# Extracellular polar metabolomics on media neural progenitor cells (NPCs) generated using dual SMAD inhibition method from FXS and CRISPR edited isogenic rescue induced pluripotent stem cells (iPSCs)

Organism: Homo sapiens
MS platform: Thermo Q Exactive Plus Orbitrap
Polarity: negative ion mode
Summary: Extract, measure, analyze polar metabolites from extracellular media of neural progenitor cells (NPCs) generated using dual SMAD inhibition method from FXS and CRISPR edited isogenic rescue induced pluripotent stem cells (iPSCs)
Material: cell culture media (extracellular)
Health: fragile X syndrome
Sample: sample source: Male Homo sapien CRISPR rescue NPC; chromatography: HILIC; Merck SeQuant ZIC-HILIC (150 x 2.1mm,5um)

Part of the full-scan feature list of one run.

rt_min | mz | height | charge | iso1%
8.15 | 232.028 | 7.9e4 | - | -
8.15 | 232.937 | 7.3e4 | - | -
8.15 | 629.220 | 6.9e4 | - | -
8.15 | 228.052 | 6.5e4 | - | -
8.15 | 283.023 | 6.4e4 | - | -
8.15 | 241.072 | 6.4e4 | - | -
8.15 | 456.984 | 1.8e5 | 1 | 26
8.15 | 315.101 | 1.8e5 | - | -
8.15 | 332.115 | 9.2e4 | - | -
8.15 | 554.158 | 7.4e4 | - | -
8.17 | 459.170 | 7.4e5 | 1 | 27
8.17 | 100.039 | 4.9e5 | - | -
8.17 | 160.051 | 4.5e5 | - | -
8.17 | 162.066 | 4.5e5 | - | -
8.17 | 119.024 | 4.2e5 | - | -
8.17 | 146.035 | 4.0e5 | - | -
8.17 | 116.024 | 3.9e5 | - | -
8.17 | 202.073 | 3.8e5 | - | -
8.17 | 151.050 | 3.8e5 | - | -
8.17 | 86.023 | 3.7e5 | - | -
8.17 | 184.062 | 3.5e5 | - | -
8.17 | 177.077 | 3.5e5 | - | -
8.17 | 99.019 | 3.0e5 | - | -
8.17 | 146.071 | 3.0e5 | - | -
8.17 | 225.089 | 2.9e5 | - | -
8.17 | 91.021 | 2.8e5 | - | -
8.17 | 211.072 | 2.7e5 | - | -
8.17 | 217.083 | 2.7e5 | - | -
8.17 | 205.072 | 2.3e5 | - | -
8.17 | 193.072 | 2.2e5 | - | -
8.17 | 255.099 | 2.2e5 | - | -
8.17 | 123.019 | 2.2e5 | - | -
8.17 | 176.057 | 2.1e5 | - | -
8.17 | 356.150 | 2.0e5 | - | -
8.17 | 134.071 | 1.9e5 | - | -
8.17 | 185.082 | 1.9e5 | - | -
8.17 | 128.047 | 1.9e5 | - | -
8.17 | 204.088 | 1.8e5 | - | -
8.17 | 203.056 | 1.7e5 | - | -
8.17 | 169.051 | 1.6e5 | - | -
8.17 | 267.100 | 1.3e5 | - | -
8.17 | 199.073 | 1.1e5 | - | -
8.17 | 181.050 | 9.5e4 | - | -
8.17 | 152.034 | 9.0e4 | - | -
8.17 | 281.115 | 9.0e4 | - | -
8.17 | 222.078 | 8.8e4 | - | -
8.17 | 231.099 | 8.7e4 | - | -
8.17 | 221.067 | 8.6e4 | - | -
8.17 | 270.100 | 8.6e4 | - | -
8.17 | 278.116 | 8.5e4 | - | -
8.17 | 254.104 | 8.1e4 | - | -
8.17 | 226.109 | 7.8e4 | - | -
8.17 | 259.094 | 6.8e4 | - | -
8.18 | 229.083 | 2.1e5 | - | -
8.18 | 286.060 | 1.9e5 | - | -
8.18 | 494.168 | 1.2e5 | - | -
8.18 | 557.146 | 7.7e4 | - | -
8.18 | 649.215 | 7.5e4 | - | -
8.18 | 493.120 | 6.4e4 | 1 | 43
8.18 | 346.056 | 6.1e4 | - | -
8.20 | 84.044 | 5.9e5 | - | -
8.20 | 195.050 | 5.7e5 | - | -
8.20 | 121.028 | 5.5e5 | - | -
8.20 | 333.111 | 4.1e5 | - | -
8.20 | 495.164 | 3.7e5 | 1 | 20
8.20 | 627.221 | 2.8e5 | 1 | 36
8.20 | 99.055 | 2.7e5 | - | -
8.20 | 230.067 | 2.3e5 | - | -
8.20 | 164.071 | 1.6e5 | - | -
8.20 | 111.055 | 1.5e5 | - | -
8.20 | 382.048 | 1.4e5 | - | -
8.20 | 292.093 | 8.1e4 | - | -
8.20 | 314.103 | 7.9e4 | - | -
8.20 | 476.151 | 7.8e4 | - | -
8.20 | 285.271 | 6.5e4 | - | -
8.20 | 458.126 | 1.3e5 | - | -
8.20 | 352.094 | 6.0e4 | - | -
8.22 | 200.056 | 5.8e5 | - | -
8.22 | 607.228 | 1.9e5 | 1 | 21
8.22 | 289.104 | 1.7e5 | 1 | 15
8.22 | 271.094 | 1.4e5 | - | -
8.22 | 185.041 | 1.4e5 | - | -
8.22 | 432.129 | 9.8e4 | - | -
8.22 | 306.077 | 8.0e4 | - | -
8.22 | 233.924 | 5.9e4 | - | -
8.24 | 165.018 | 6.6e5 | - | -
8.24 | 116.070 | 6.1e5 | - | -
8.24 | 292.059 | 3.3e5 | 1 | 6
8.24 | 145.079 | 3.3e5 | - | -
8.24 | 481.165 | 3.3e5 | - | -
8.24 | 291.131 | 3.0e5 | - | -
8.24 | 475.147 | 2.7e5 | - | -
8.24 | 79.956 | 2.6e5 | - | -
8.24 | 168.014 | 2.1e5 | - | -
8.24 | 201.019 | 1.9e5 | - | -
8.24 | 139.039 | 1.5e5 | - | -
8.24 | 228.099 | 1.3e5 | - | -
8.24 | 96.044 | 1.3e5 | - | -
8.24 | 461.168 | 1.2e5 | - | -
8.24 | 72.044 | 8.9e4 | - | -
8.24 | 354.093 | 6.3e4 | - | -
8.25 | 643.198 | 1.3e5 | 1 | 36
8.27 | 130.040 | 7.7e5 | - | -
8.27 | 108.044 | 3.1e5 | - | -
8.27 | 225.089 | 2.6e5 | - | -
8.27 | 96.008 | 1.7e5 | - | -
8.27 | 320.027 | 1.7e5 | - | -
8.27 | 223.073 | 1.4e5 | - | -
8.27 | 137.071 | 1.3e5 | - | -
8.27 | 252.100 | 1.2e5 | - | -
8.27 | 187.108 | 1.2e5 | - | -
8.27 | 313.100 | 1.1e5 | - | -
8.27 | 223.051 | 1.0e5 | - | -
8.27 | 239.068 | 9.0e4 | - | -
8.27 | 249.089 | 8.9e4 | - | -
8.27 | 282.111 | 8.3e4 | - | -
8.27 | 254.115 | 7.9e4 | - | -
8.27 | 273.110 | 7.5e4 | - | -
8.27 | 227.068 | 7.2e4 | - | -
8.27 | 185.111 | 6.6e4 | - | -
8.27 | 296.126 | 6.4e4 | - | -
8.27 | 254.079 | 6.4e4 | - | -
8.27 | 268.095 | 6.3e4 | - | -
8.27 | 242.068 | 6.2e4 | - | -
8.27 | 235.083 | 6.1e4 | - | -
8.27 | 254.104 | 6.0e4 | - | -
8.27 | 329.087 | 1.0e5 | - | -
8.29 | 272.078 | 5.2e5 | - | -
8.29 | 145.116 | 4.6e5 | - | -
8.29 | 129.031 | 4.6e5 | - | -
8.29 | 126.055 | 2.1e5 | - | -
8.29 | 173.056 | 1.9e5 | - | -
8.29 | 127.045 | 1.7e5 | - | -
8.29 | 258.062 | 1.3e5 | - | -
8.29 | 540.054 | 1.2e5 | - | -
8.29 | 103.998 | 1.2e5 | - | -
8.29 | 247.039 | 8.4e4 | - | -
8.30 | 662.102 | 1.0e5 | 1 | 24
8.32 | 80.964 | 5.9e5 | - | -
8.32 | 73.028 | 5.4e5 | - | -
8.32 | 94.976 | 2.2e5 | - | -
8.32 | 529.158 | 1.6e5 | - | -
8.32 | 166.017 | 1.2e5 | - | -
8.32 | 154.050 | 1.1e5 | - | -
8.32 | 236.104 | 1.0e5 | 1 | 15
8.32 | 266.116 | 9.4e4 | - | -
8.32 | 156.066 | 9.2e4 | - | -
8.32 | 269.116 | 8.6e4 | - | -
8.32 | 95.009 | 8.5e4 | - | -
8.32 | 166.043 | 8.1e4 | - | -
8.32 | 256.083 | 7.0e4 | - | -
8.32 | 269.079 | 5.8e4 | - | -
8.34 | 145.069 | 6.5e5 | - | -
8.34 | 111.019 | 5.5e5 | - | -
8.34 | 311.110 | 2.5e5 | - | -
8.34 | 238.072 | 2.0e5 | - | -
8.34 | 253.083 | 1.7e5 | - | -
8.34 | 93.044 | 1.4e5 | - | -
8.34 | 321.024 | 1.2e5 | - | -
8.34 | 220.028 | 8.5e4 | - | -
8.34 | 144.037 | 8.0e4 | - | -
8.34 | 613.205 | 6.2e4 | - | -
8.36 | 579.208 | 2.6e5 | - | -
8.36 | 109.028 | 1.7e5 | - | -
8.36 | 475.167 | 1.1e5 | - | -
8.36 | 163.049 | 9.2e4 | - | -
8.36 | 132.042 | 8.9e4 | - | -
8.36 | 108.032 | 8.7e4 | - | -
8.36 | 259.013 | 7.6e4 | - | -
8.37 | 467.149 | 6.5e4 | - | -
8.39 | 188.056 | 4.8e5 | - | -
8.39 | 404.105 | 3.9e5 | 1 | 17
8.39 | 135.055 | 1.9e5 | - | -
8.39 | 168.066 | 1.3e5 | - | -
8.39 | 445.154 | 1.0e5 | - | -
8.39 | 149.071 | 8.3e4 | - | -
8.39 | 81.033 | 8.0e4 | - | -
8.39 | 180.077 | 7.0e4 | - | -
8.39 | 181.050 | 6.9e4 | - | -
8.39 | 192.066 | 6.5e4 | - | -
8.39 | 496.178 | 2.7e5 | 1 | 23
8.39 | 470.152 | 1.3e5 | 1 | 19
8.41 | 299.097 | 4.7e5 | 1 | 12
8.41 | 124.050 | 3.6e5 | - | -
8.41 | 108.019 | 3.2e5 | - | -
8.41 | 110.035 | 3.0e5 | - | -
8.41 | 305.012 | 2.7e5 | - | -
8.41 | 158.046 | 2.4e5 | - | -
8.41 | 138.066 | 2.1e5 | - | -
8.41 | 146.035 | 2.0e5 | - | -
8.41 | 138.030 | 1.6e5 | - | -
8.41 | 94.003 | 1.6e5 | - | -
8.41 | 111.055 | 1.4e5 | - | -
8.41 | 152.045 | 1.3e5 | - | -
8.41 | 378.994 | 1.2e5 | 1 | 18
8.41 | 118.021 | 1.2e5 | - | -
8.41 | 170.081 | 1.0e5 | - | -
8.41 | 178.061 | 9.7e4 | - | -
8.41 | 131.090 | 9.6e4 | - | -
8.41 | 98.035 | 9.0e4 | - | -
8.41 | 120.995 | 8.8e4 | - | -
8.41 | 110.071 | 8.6e4 | - | -
8.41 | 104.024 | 8.1e4 | - | -
8.41 | 186.040 | 7.6e4 | - | -
8.41 | 509.161 | 5.9e4 | - | -
8.41 | 534.204 | 8.6e4 | - | -
8.43 | 397.004 | 2.4e5 | 1 | 18
8.43 | 166.061 | 1.1e5 | - | -
8.43 | 132.867 | 6.8e4 | - | -
8.43 | 153.028 | 6.4e4 | - | -
8.43 | 477.146 | 5.9e4 | - | -
8.48 | 212.056 | 5.6e5 | - | -
8.48 | 199.073 | 9.9e4 | - | -
8.48 | 237.060 | 7.8e4 | - | -
8.48 | 117.054 | 7.2e4 | - | -
8.48 | 382.989 | 7.2e4 | 1 | 18
8.48 | 139.003 | 6.6e4 | - | -
8.48 | 185.154 | 6.4e4 | - | -
8.48 | 180.033 | 6.2e4 | - | -
8.51 | 265.083 | 1.9e5 | - | -
8.51 | 148.014 | 1.1e5 | - | -
8.51 | 221.154 | 8.1e4 | - | -
8.51 | 193.090 | 8.0e4 | - | -
8.51 | 166.043 | 7.5e4 | - | -
8.51 | 285.082 | 7.4e4 | - | -
8.51 | 84.019 | 7.1e4 | - | -
8.53 | 91.029 | 6.4e5 | - | -
8.53 | 162.066 | 3.0e5 | - | -
8.53 | 94.991 | 2.6e5 | - | -
8.53 | 193.035 | 2.2e5 | - | -
8.53 | 120.019 | 1.3e5 | - | -
8.53 | 162.077 | 9.2e4 | - | -
8.53 | 130.035 | 8.9e4 | - | -
8.53 | 150.041 | 7.9e4 | - | -
8.53 | 169.051 | 7.9e4 | - | -
8.53 | 185.046 | 7.4e4 | - | -
8.53 | 149.071 | 6.2e4 | - | -
8.53 | 224.056 | 7.3e4 | - | -
8.55 | 76.003 | 1.2e5 | - | -
8.55 | 146.024 | 1.1e5 | - | -
8.55 | 152.034 | 7.8e4 | - | -
8.55 | 187.097 | 6.8e4 | - | -
8.55 | 217.072 | 5.8e4 | - | -
8.58 | 235.072 | 2.2e5 | - | -
8.58 | 209.934 | 8.4e4 | - | -
8.58 | 181.061 | 8.3e4 | - | -
8.58 | 150.055 | 8.1e4 | - | -
8.58 | 446.152 | 4.5e5 | 1 | 19
8.58 | 258.071 | 1.3e5 | 1 | 13
8.60 | 96.976 | 7.9e5 | - | -
8.60 | 254.067 | 5.8e5 | 1 | 16
8.60 | 272.087 | 3.8e5 | 1 | 14
8.60 | 74.992 | 2.8e5 | - | -
8.60 | 123.901 | 1.9e5 | - | -
8.60 | 75.027 | 1.4e5 | - | -
8.60 | 145.990 | 1.1e5 | - | -
8.60 | 144.014 | 1.1e5 | - | -
8.60 | 193.061 | 9.3e4 | - | -
8.60 | 143.070 | 8.9e4 | - | -
8.60 | 78.973 | 7.3e4 | - | -
8.60 | 179.034 | 7.1e4 | - | -
8.60 | 107.049 | 6.7e4 | - | -
8.60 | 234.929 | 6.3e4 | - | -
8.60 | 294.135 | 6.2e4 | - | -
8.61 | 281.087 | 6.2e4 | - | -
8.62 | 236.056 | 5.5e5 | - | -
8.62 | 91.029 | 5.4e5 | - | -
8.62 | 72.008 | 3.3e5 | - | -
8.62 | 150.022 | 2.6e5 | - | -
8.62 | 135.970 | 1.9e5 | - | -
8.62 | 139.006 | 1.7e5 | - | -
8.62 | 94.976 | 1.4e5 | - | -
8.62 | 164.046 | 1.1e5 | - | -
8.62 | 191.056 | 1.1e5 | - | -
8.62 | 164.001 | 1.0e5 | - | -
8.62 | 133.059 | 1.0e5 | - | -
8.62 | 108.055 | 9.0e4 | - | -
8.62 | 79.956 | 8.1e4 | - | -
8.62 | 153.030 | 7.9e4 | - | -
8.62 | 356.978 | 6.7e4 | - | -
8.62 | 178.061 | 5.9e4 | - | -
8.63 | 278.999 | 2.0e5 | - | -
8.65 | 284.099 | 3.9e5 | - | -
8.65 | 279.997 | 1.4e5 | - | -
8.65 | 156.066 | 8.9e4 | - | -
8.65 | 151.062 | 8.6e4 | - | -
8.65 | 105.031 | 7.8e4 | - | -
8.65 | 133.991 | 6.9e4 | - | -
8.65 | 118.008 | 6.3e4 | - | -
8.65 | 132.041 | 6.0e4 | - | -
8.65 | 299.982 | 5.9e4 | - | -
8.67 | 146.045 | 7.2e5 | 1 | 8
8.67 | 355.978 | 3.7e5 | - | -
8.67 | 337.968 | 1.8e5 | - | -
8.67 | 267.012 | 1.6e5 | - | -
8.67 | 182.012 | 1.5e5 | - | -
8.67 | 104.030 | 1.1e5 | - | -
8.67 | 170.081 | 8.3e4 | - | -
8.70 | 88.039 | 6.4e5 | - | -
8.70 | 126.018 | 8.6e4 | - | -
8.70 | 136.990 | 5.9e4 | - | -
8.70 | 371.132 | 5.8e4 | - | -
8.72 | 114.018 | 3.5e5 | - | -
8.72 | 94.992 | 3.0e5 | - | -
8.72 | 297.022 | 1.3e5 | - | -
8.72 | 117.054 | 6.9e4 | - | -
8.72 | 280.005 | 6.2e4 | - | -
8.74 | 156.029 | 1.5e5 | - | -
8.74 | 187.097 | 7.1e4 | - | -
8.74 | 137.986 | 7.0e4 | - | -
8.74 | 186.040 | 6.3e4 | - | -
8.74 | 184.007 | 6.3e4 | - | -
8.74 | 217.072 | 5.8e4 | - | -
8.77 | 199.062 | 7.9e4 | - | -
8.77 | 185.082 | 7.8e4 | - | -
8.77 | 200.093 | 6.8e4 | - | -
8.77 | 212.093 | 5.8e4 | - | -
8.79 | 247.039 | 1.1e5 | - | -
8.79 | 120.995 | 8.0e4 | - | -
8.79 | 131.081 | 6.5e4 | - | -
8.84 | 172.969 | 1.2e5 | - | -
8.84 | 172.964 | 7.1e4 | - | -
8.84 | 258.921 | 6.3e4 | - | -
8.86 | 132.029 | 1.7e5 | - | -
8.86 | 163.049 | 8.5e4 | - | -
8.86 | 268.902 | 6.4e4 | - | -
8.86 | 75.993 | 5.9e4 | - | -
8.89 | 167.034 | 6.8e4 | - | -
8.89 | 205.050 | 6.7e4 | - | -
8.91 | 157.013 | 4.0e5 | - | -
8.91 | 129.031 | 3.9e5 | - | -
8.91 | 112.015 | 1.7e5 | - | -
8.91 | 94.976 | 1.7e5 | - | -
8.91 | 148.062 | 1.2e5 | - | -
8.91 | 169.051 | 8.6e4 | - | -
8.91 | 148.961 | 6.5e4 | - | -
8.91 | 81.033 | 6.0e4 | - | -
8.94 | 94.983 | 1.5e5 | - | -
8.94 | 150.041 | 6.2e4 | - | -
8.94 | 408.957 | 6.0e4 | - | -
8.96 | 74.992 | 3.3e5 | - | -
8.96 | 180.957 | 6.4e4 | - | -
8.98 | 172.965 | 8.9e4 | - | -
8.98 | 86.939 | 7.4e4 | - | -
8.98 | 143.070 | 6.3e4 | - | -
9.01 | 113.042 | 7.5e4 | - | -
9.03 | 105.045 | 7.9e5 | - | -
9.03 | 134.035 | 7.8e5 | - | -
9.03 | 120.056 | 7.8e5 | - | -
9.03 | 130.040 | 7.6e5 | - | -
9.03 | 96.976 | 7.4e5 | - | -
9.03 | 159.067 | 6.8e5 | - | -
9.03 | 133.050 | 6.5e5 | - | -
9.03 | 186.078 | 6.0e5 | - | -
9.03 | 175.062 | 5.7e5 | - | -
9.03 | 150.066 | 5.3e5 | - | -
9.03 | 147.067 | 5.0e5 | - | -
9.03 | 286.912 | 4.6e5 | - | -
9.03 | 189.077 | 4.2e5 | - | -
9.03 | 108.019 | 4.1e5 | - | -
9.03 | 172.062 | 3.7e5 | - | -
9.03 | 160.051 | 3.6e5 | - | -
9.03 | 187.062 | 3.3e5 | - | -
9.03 | 146.071 | 3.2e5 | - | -
9.03 | 177.077 | 2.9e5 | - | -
9.03 | 173.082 | 2.9e5 | - | -
9.03 | 146.035 | 2.8e5 | - | -
9.03 | 133.040 | 2.8e5 | - | -
9.03 | 214.073 | 2.4e5 | - | -
9.03 | 158.046 | 2.2e5 | - | -
9.03 | 225.089 | 2.2e5 | - | -
9.03 | 116.024 | 2.2e5 | - | -
9.03 | 174.066 | 2.0e5 | - | -
9.03 | 183.067 | 1.9e5 | - | -
9.03 | 212.094 | 1.8e5 | - | -
9.03 | 228.089 | 1.7e5 | - | -
9.03 | 134.071 | 1.7e5 | - | -
9.03 | 191.056 | 1.6e5 | - | -
9.03 | 166.061 | 1.5e5 | - | -
9.03 | 255.100 | 1.4e5 | - | -
9.03 | 138.030 | 1.4e5 | - | -
9.03 | 242.104 | 1.3e5 | - | -
9.03 | 199.061 | 1.3e5 | - | -
9.03 | 230.104 | 1.3e5 | - | -
9.03 | 203.056 | 1.2e5 | - | -
9.03 | 243.100 | 1.2e5 | - | -
9.03 | 229.084 | 1.2e5 | - | -
9.03 | 147.055 | 1.2e5 | - | -
9.03 | 213.077 | 1.1e5 | - | -
9.03 | 364.889 | 9.9e4 | - | -
9.03 | 189.040 | 9.7e4 | - | -
9.03 | 224.094 | 9.2e4 | - | -
9.03 | 182.046 | 8.1e4 | - | -
9.03 | 231.088 | 7.6e4 | - | -
9.03 | 137.071 | 7.2e4 | - | -
9.03 | 239.068 | 6.6e4 | - | -
9.03 | 153.066 | 6.6e4 | - | -
9.03 | 267.100 | 6.5e4 | - | -
9.04 | 288.909 | 1.9e5 | - | -
9.06 | 260.023 | 8.7e4 | - | -
